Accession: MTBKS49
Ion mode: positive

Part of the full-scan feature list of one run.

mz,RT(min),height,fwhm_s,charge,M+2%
297.081,4.10,4.5e1,13,-,-
339.075,4.10,3.9e1,3,-,-
337.077,4.10,6.6e1,3,-,-
200.092,4.10,3.9e1,4,-,-
711.212,4.12,5.7e1,4,-,-
193.049,4.13,6.7e1,2,-,-
480.173,4.13,5.9e1,3,-,-
641.172,4.13,5.2e1,3,-,-
611.146,4.14,5.7e1,3,-,-
164.020,4.15,1.3e2,4,-,-
147.934,4.15,6.5e1,8,-,-
609.117,4.15,6.0e1,4,1,-
105.037,4.15,5.7e1,3,-,-
130.969,4.15,4.8e1,6,-,-
741.224,4.15,1.2e2,3,-,-
139.988,4.15,6.7e1,6,-,-
303.133,4.16,1.1e2,3,-,-
142.990,4.16,3.6e1,3,-,-
460.027,4.19,1.2e2,4,-,-
702.050,4.19,4.3e1,4,-,-
236.597,4.20,8.5e1,3,-,-
596.554,4.20,8.4e1,4,-,-
236.283,4.20,7.7e1,2,-,-
532.044,4.20,7.4e1,2,-,-
1650.350,4.20,7.0e1,2,-,-
633.124,4.21,1.9e2,5,1,-
1211.310,4.21,1.9e2,4,-,-
651.088,4.21,1.6e2,5,1,-
644.091,4.21,1.1e2,4,1,25
491.027,4.21,1.1e2,4,1,21
596.411,4.21,1.1e2,5,-,-
162.094,4.21,8.0e1,4,-,-
1838.414,4.21,6.7e1,2,-,-
1238.246,4.21,6.4e1,4,-,-
487.026,4.21,6.0e1,4,-,-
145.050,4.21,5.5e1,4,-,-
703.058,4.21,5.3e1,3,-,-
1213.309,4.21,5.2e1,4,-,-
1515.365,4.21,4.6e1,2,-,-
1371.133,4.21,3.8e1,4,1,-
622.116,4.21,1.2e2,3,-,-
530.058,4.21,9.0e1,4,-,-
703.072,4.21,6.4e1,3,-,-
687.062,4.21,5.9e1,3,-,-
231.047,4.21,5.5e1,4,-,-
441.101,4.21,4.2e1,3,-,-
127.038,4.21,3.9e1,4,-,-
379.053,4.22,1.1e2,4,-,-
381.050,4.22,6.5e1,5,-,-
361.088,4.22,4.6e1,3,-,-
149.024,4.22,3.9e1,13,-,-
721.052,4.23,5.0e1,4,-,-
689.084,4.23,4.8e1,6,-,-
741.230,4.24,1.1e2,4,-,-
690.103,4.24,1.1e2,2,-,-
1189.330,4.24,8.3e1,4,1,-
723.049,4.24,7.8e1,6,-,-
827.157,4.24,5.3e1,2,-,-
694.106,4.25,1.6e2,3,1,-
733.140,4.25,1.4e2,2,1,-
303.048,4.25,1.2e2,2,-,-
710.123,4.25,9.7e1,3,1,42
585.067,4.25,4.6e1,3,-,-
139.984,4.25,4.2e1,3,-,-
129.051,4.25,3.7e1,7,-,-
441.028,4.26,6.8e1,3,-,-
1037.191,4.26,5.0e1,2,-,-
736.096,4.26,4.3e1,4,-,-
1065.203,4.27,7.7e1,2,1,-
140.950,4.27,6.6e1,2,-,-
638.122,4.27,1.6e2,3,2,-
681.092,4.27,1.1e2,2,-,-
186.971,4.27,9.2e1,4,-,-
652.124,4.27,9.0e1,3,2,-
731.094,4.27,8.3e1,4,-,-
1899.450,4.27,7.6e1,2,-,-
717.066,4.27,7.0e1,2,-,-
562.060,4.27,5.9e1,4,-,-
674.094,4.27,5.9e1,5,-,-
519.045,4.28,1.8e2,2,-,-
443.297,4.28,1.6e2,3,-,-
317.061,4.28,1.0e2,3,-,-
560.070,4.28,8.1e1,3,-,-
521.043,4.28,7.9e1,3,-,-
682.106,4.28,4.7e1,3,-,-
361.557,4.28,4.3e1,3,-,-
719.069,4.29,4.7e1,4,-,-
128.953,4.29,4.3e1,4,-,-
535.036,4.29,4.0e1,5,-,-
715.057,4.29,3.7e1,5,-,-
202.124,4.30,3.7e1,8,-,-
1261.238,4.31,1.2e2,3,1,71
737.057,4.31,5.9e1,4,-,-
646.118,4.31,5.6e1,2,-,-
617.165,4.32,1.3e2,4,-,-
671.078,4.32,1.3e2,3,-,-
576.249,4.32,9.6e1,3,-,-
950.124,4.32,8.8e1,3,-,-
1295.240,4.32,5.2e1,3,-,-
739.041,4.32,4.9e1,4,-,-
558.976,4.32,4.1e1,4,-,-
738.038,4.32,3.9e1,4,-,-
502.017,4.33,1.5e2,4,1,-
706.085,4.33,1.5e2,3,-,-
1274.229,4.33,1.3e2,3,-,-
384.010,4.33,1.1e2,4,-,-
379.031,4.33,9.0e1,3,-,-
543.254,4.33,8.5e1,4,-,-
576.259,4.33,7.8e1,4,-,-
385.019,4.33,6.5e1,4,-,-
660.079,4.33,6.3e1,2,1,51
717.057,4.33,5.6e1,3,-,-
560.263,4.33,4.6e1,2,-,-
957.136,4.33,4.5e1,3,-,-
385.997,4.33,3.7e1,4,-,-
746.315,4.33,1.6e2,3,-,-
617.338,4.33,7.0e1,3,1,-
736.046,4.33,4.5e1,3,-,-
703.049,4.33,4.2e1,4,-,-
512.229,4.34,1.5e2,3,-,-
460.029,4.34,7.3e1,4,-,-
162.096,4.34,3.7e1,2,-,-
317.066,4.35,3.8e1,3,-,-
771.238,4.37,1.3e2,4,-,-
322.990,4.39,4.7e1,4,-,-
114.961,4.40,5.7e1,16,-,-
146.062,4.40,4.0e1,7,-,-
206.080,4.41,1.8e2,3,-,-
223.106,4.41,1.2e2,3,-,-
147.934,4.41,6.3e1,13,-,-
382.838,4.41,5.1e1,5,-,-
178.085,4.41,4.4e1,4,-,-
233.091,4.42,1.4e2,2,-,-
399.023,4.42,1.2e2,4,-,-
484.244,4.42,1.1e2,2,-,-
201.063,4.42,5.0e1,3,-,-
114.957,4.42,4.4e1,5,-,-
200.007,4.42,3.7e1,3,-,-
681.166,4.43,1.7e2,3,1,-
130.967,4.44,3.8e1,16,-,-
391.049,4.44,3.7e1,5,-,-
177.055,4.45,5.5e1,13,-,-
536.996,4.46,1.2e2,3,-,-
237.067,4.46,6.9e1,2,-,-
182.963,4.46,5.9e1,37,-,-
147.935,4.47,7.3e1,32,-,-
420.755,4.47,4.6e1,3,-,-
742.231,4.47,3.7e1,3,-,-
141.958,4.48,9.1e1,19,-,-
146.064,4.48,5.0e1,7,-,-
142.992,4.48,4.2e1,4,-,-
297.083,4.49,3.8e1,18,-,-
207.138,4.50,1.3e2,2,-,-
147.045,4.50,9.3e1,3,-,-
225.146,4.50,6.2e1,3,-,-
181.121,4.51,5.1e1,3,-,-
712.186,4.51,3.9e1,2,-,-
658.234,4.51,3.8e1,5,-,-
528.060,4.53,1.8e2,6,-,-
533.057,4.53,1.3e2,6,1,-
682.105,4.53,1.0e2,6,-,-
548.072,4.53,5.9e1,2,-,-
342.211,4.54,1.3e2,3,-,-
163.132,4.54,1.1e2,3,-,-
1206.252,4.54,1.0e2,3,1,-
1283.225,4.54,8.7e1,4,1,-
705.060,4.54,7.7e1,3,-,-
1212.738,4.54,4.4e1,4,-,-
1139.184,4.54,3.8e1,2,-,-
919.137,4.55,1.4e2,4,1,-
1789.427,4.55,1.4e2,3,1,-
1195.302,4.55,1.0e2,3,1,-
1285.223,4.55,1.0e2,4,-,-
434.871,4.55,9.5e1,4,-,-
1163.348,4.55,9.5e1,3,1,-
707.054,4.55,9.0e1,5,1,-
1847.354,4.55,6.1e1,4,-,-
1735.519,4.55,5.5e1,2,-,-
1214.753,4.55,5.0e1,4,1,-
1281.224,4.55,4.9e1,3,1,-
1504.829,4.55,4.5e1,3,-,-
1849.339,4.55,4.3e1,4,-,-
1763.473,4.55,4.2e1,2,-,-
1736.498,4.55,4.2e1,3,-,-
993.094,4.55,4.1e1,4,-,-
1501.339,4.55,4.1e1,2,-,-
1919.310,4.55,4.1e1,4,1,-
1360.298,4.55,3.8e1,3,-,-
1210.252,4.56,1.6e2,4,-,-
719.133,4.56,1.1e2,7,-,-
1502.837,4.56,6.4e1,4,2,-
619.130,4.56,5.6e1,3,-,-
1279.221,4.56,5.6e1,3,-,-
694.128,4.57,1.6e2,6,1,-
683.096,4.57,1.4e2,6,1,-
635.097,4.57,1.1e2,4,1,-
572.098,4.57,8.5e1,4,-,-
705.056,4.57,7.6e1,5,-,-
669.112,4.57,6.0e1,5,-,-
701.062,4.57,5.6e1,4,-,-
529.063,4.57,5.1e1,4,-,-
531.824,4.57,4.1e1,5,2,-
573.082,4.57,1.4e2,6,1,-
719.142,4.57,1.2e2,5,-,-
632.087,4.57,1.2e2,4,1,-
534.049,4.57,7.6e1,3,-,-
449.111,4.57,7.5e1,4,-,-
704.055,4.57,6.9e1,4,-,-
646.098,4.57,6.6e1,5,-,-
548.069,4.57,5.6e1,4,-,-
574.080,4.57,5.3e1,6,-,-
596.172,4.58,4.5e1,3,-,-
186.980,4.59,5.5e1,5,-,-
114.960,4.59,4.4e1,5,-,-
129.053,4.59,4.1e1,8,-,-
503.191,4.60,1.3e2,3,-,-
1243.280,4.61,1.4e2,3,1,-
1822.449,4.61,5.1e1,2,-,-
708.126,4.62,1.3e2,2,-,-
1097.202,4.62,1.1e2,3,1,-
747.158,4.62,1.0e2,3,-,-
1273.285,4.62,9.4e1,3,-,-
603.090,4.62,8.9e1,3,1,-
1099.220,4.62,8.1e1,2,-,-
647.132,4.62,7.6e1,2,-,-
1129.220,4.62,7.5e1,3,-,-
953.147,4.62,4.4e1,3,-,-
1246.279,4.62,4.0e1,5,-,-
711.109,4.63,1.2e2,5,1,-
303.048,4.63,1.1e2,4,-,-
558.066,4.63,9.7e1,5,-,-
724.140,4.63,8.3e1,3,-,-
662.094,4.63,5.3e1,4,-,-
219.099,4.63,5.3e1,3,-,-
334.022,4.63,5.9e1,2,-,-
460.120,4.63,5.3e1,3,-,-
331.154,4.63,4.8e1,3,-,-
147.044,4.64,1.6e2,4,-,-
140.994,4.64,8.2e1,6,-,-
336.990,4.64,6.0e1,3,-,-
512.203,4.64,5.5e1,3,-,-
437.147,4.65,7.7e1,4,-,-
322.991,4.66,8.7e1,3,-,-
783.312,4.66,6.3e1,3,-,-
128.952,4.66,4.9e1,17,-,-
308.088,4.66,4.5e1,4,-,-
130.967,4.67,3.9e1,17,-,-
322.213,4.68,1.3e2,4,1,-
138.979,4.68,1.1e2,21,-,-
130.064,4.68,6.9e1,4,-,-
292.080,4.68,4.9e1,2,-,-
139.988,4.70,6.7e1,15,-,-
462.212,4.70,3.7e1,4,-,-
305.971,4.71,7.0e1,3,-,-
178.992,4.71,4.6e1,25,-,-
188.110,4.73,1.3e2,3,-,-
325.105,4.74,1.0e2,4,-,-
471.127,4.74,1.2e2,7,-,-
373.125,4.74,1.1e2,3,-,-
186.971,4.75,1.0e2,5,-,-
142.989,4.76,4.7e1,5,-,-
297.079,4.76,4.5e1,5,-,-
113.965,4.78,9.4e1,83,-,-
147.938,4.78,6.0e1,10,-,-
147.044,4.79,1.9e2,3,-,-
336.985,4.79,1.8e2,3,-,-
338.980,4.79,8.2e1,3,-,-
140.995,4.79,7.2e1,4,-,-
451.108,4.79,5.5e1,2,-,-
114.959,4.79,4.4e1,11,-,-
433.116,4.80,1.0e2,5,-,-
541.184,4.80,9.9e1,5,-,-
137.963,4.80,5.2e1,4,-,-
337.106,4.80,4.7e1,5,-,-
905.150,4.81,1.5e2,2,-,-
512.206,4.81,1.5e2,4,-,-
415.970,4.81,7.6e1,5,-,-
761.170,4.81,6.4e1,4,-,-
529.130,4.81,6.0e1,3,-,-
901.155,4.81,5.1e1,3,-,-
759.167,4.82,9.4e1,4,-,-
371.022,4.82,7.0e1,4,-,-
323.073,4.83,1.9e2,3,-,-
730.080,4.83,1.7e2,4,1,-
399.002,4.83,1.7e2,3,-,-
1070.168,4.83,1.4e2,2,-,-
358.111,4.83,1.3e2,3,1,-
373.076,4.83,1.1e2,2,-,-
392.044,4.83,1.0e2,4,-,-
648.133,4.83,1.0e2,3,-,-
734.083,4.83,9.6e1,3,-,-
621.076,4.83,9.1e1,4,-,-
743.094,4.83,7.7e1,2,-,-
789.131,4.83,7.5e1,2,-,-
698.195,4.83,6.4e1,3,-,-
717.027,4.83,6.0e1,2,-,-
749.088,4.83,5.7e1,4,-,-
412.005,4.83,4.6e1,4,-,-
207.983,4.84,1.6e2,3,-,-
436.026,4.84,1.5e2,5,-,-
327.069,4.84,8.7e1,3,-,-
748.095,4.84,8.3e1,3,-,-
477.037,4.84,7.5e1,4,-,-
415.015,4.84,7.1e1,2,-,-
633.109,4.84,5.9e1,3,-,-
169.974,4.84,4.2e1,7,-,-
723.062,4.84,3.9e1,3,-,-
223.061,4.84,3.9e1,7,-,-
584.963,4.84,3.7e1,6,-,-
322.210,4.85,1.6e2,4,-,-
530.249,4.85,5.7e1,5,-,-
357.006,4.85,4.4e1,4,-,-
763.158,4.86,7.6e1,3,-,-
825.315,4.86,4.8e1,4,-,-
187.981,4.86,4.4e1,6,-,-
625.174,4.86,4.3e1,5,-,-
195.064,4.86,4.6e1,2,-,-
765.169,4.86,4.1e1,5,-,-
580.172,4.86,3.7e1,6,-,-
365.169,4.87,1.4e2,3,-,-
389.140,4.87,4.9e1,3,-,-
297.077,4.87,3.7e1,7,-,-
538.836,4.88,3.8e1,4,-,-
379.042,4.91,1.6e2,3,-,-
735.089,4.91,1.6e2,3,-,-
358.111,4.91,1.5e2,4,-,-
730.083,4.91,1.5e2,3,-,-
531.028,4.91,1.0e2,2,-,-
325.054,4.91,6.2e1,4,-,-
533.024,4.91,5.5e1,3,-,-
732.098,4.91,4.4e1,4,-,-
435.022,4.92,1.5e2,4,-,-
400.999,4.92,9.8e1,4,-,-
431.024,4.92,8.7e1,4,1,-
734.077,4.92,8.5e1,3,-,-
209.071,4.92,5.7e1,4,-,-
690.196,4.92,1.3e2,4,1,-
746.118,4.92,6.9e1,3,-,-
578.025,4.93,1.0e2,2,-,-
572.031,4.93,9.7e1,3,-,-
571.027,4.93,8.2e1,3,-,-
1061.411,4.93,5.5e1,3,-,-
180.032,4.94,1.7e2,4,-,-
179.039,4.94,1.7e2,3,-,-
161.953,4.94,1.6e2,4,-,-
206.991,4.94,1.5e2,3,2,-
119.053,4.94,1.4e2,3,-,-
200.019,4.94,1.2e2,4,-,-
456.987,4.94,1.1e2,3,-,-
322.961,4.94,8.4e1,4,-,-
234.965,4.94,8.0e1,3,-,-
448.955,4.94,6.9e1,3,-,-
499.979,4.94,6.5e1,3,-,-
207.986,4.94,5.2e1,4,-,-
281.955,4.95,1.9e2,4,-,-
137.991,4.95,8.6e1,3,-,-
446.963,4.95,8.3e1,3,-,-
163.949,4.95,7.1e1,4,-,-
277.962,4.95,5.9e1,4,-,-
114.954,4.95,4.3e1,4,-,-
269.933,4.95,4.3e1,4,-,-
146.998,4.95,4.2e1,4,-,-
100.957,4.95,4.0e1,5,-,-
366.998,4.97,8.5e1,3,-,-
283.940,4.97,5.4e1,2,-,-
325.098,4.97,3.7e1,6,-,-
100.960,4.97,3.7e1,10,-,-
449.107,4.98,1.3e2,3,-,-
450.116,4.98,4.8e1,3,-,-
558.662,4.99,1.3e2,5,2,-
898.366,4.99,1.2e2,4,1,-
287.055,4.99,1.1e2,3,-,-
477.633,4.99,5.5e1,3,-,-
530.247,4.99,4.3e1,3,-,-
193.048,4.99,3.7e1,6,-,-
131.086,4.99,3.7e1,3,-,-
544.261,5.00,1.5e2,4,-,-
558.657,5.00,1.1e2,5,-,-
543.206,5.00,7.1e1,3,-,-
617.145,5.00,6.1e1,4,-,-
539.233,5.00,4.5e1,5,-,-
448.235,5.01,7.7e1,3,-,-
114.958,5.01,4.8e1,5,-,-
146.065,5.01,3.9e1,31,-,-
147.936,5.02,7.1e1,3,-,-
563.070,5.03,9.6e1,6,1,50
325.108,5.03,4.9e1,6,-,-
355.116,5.04,1.4e2,4,-,-
142.991,5.04,4.7e1,12,-,-
515.067,5.06,1.9e2,3,1,49
317.066,5.07,1.5e2,5,1,-
176.112,5.07,1.5e2,3,1,-
476.034,5.07,1.3e2,4,1,-
297.081,5.07,3.9e1,14,-,-
433.108,5.08,3.9e1,5,-,-
130.969,5.10,4.4e1,15,-,-
350.117,5.10,9.7e1,3,-,-
423.206,5.10,4.8e1,3,-,-
801.231,5.11,7.0e1,4,-,-
141.959,5.12,7.6e1,10,-,-
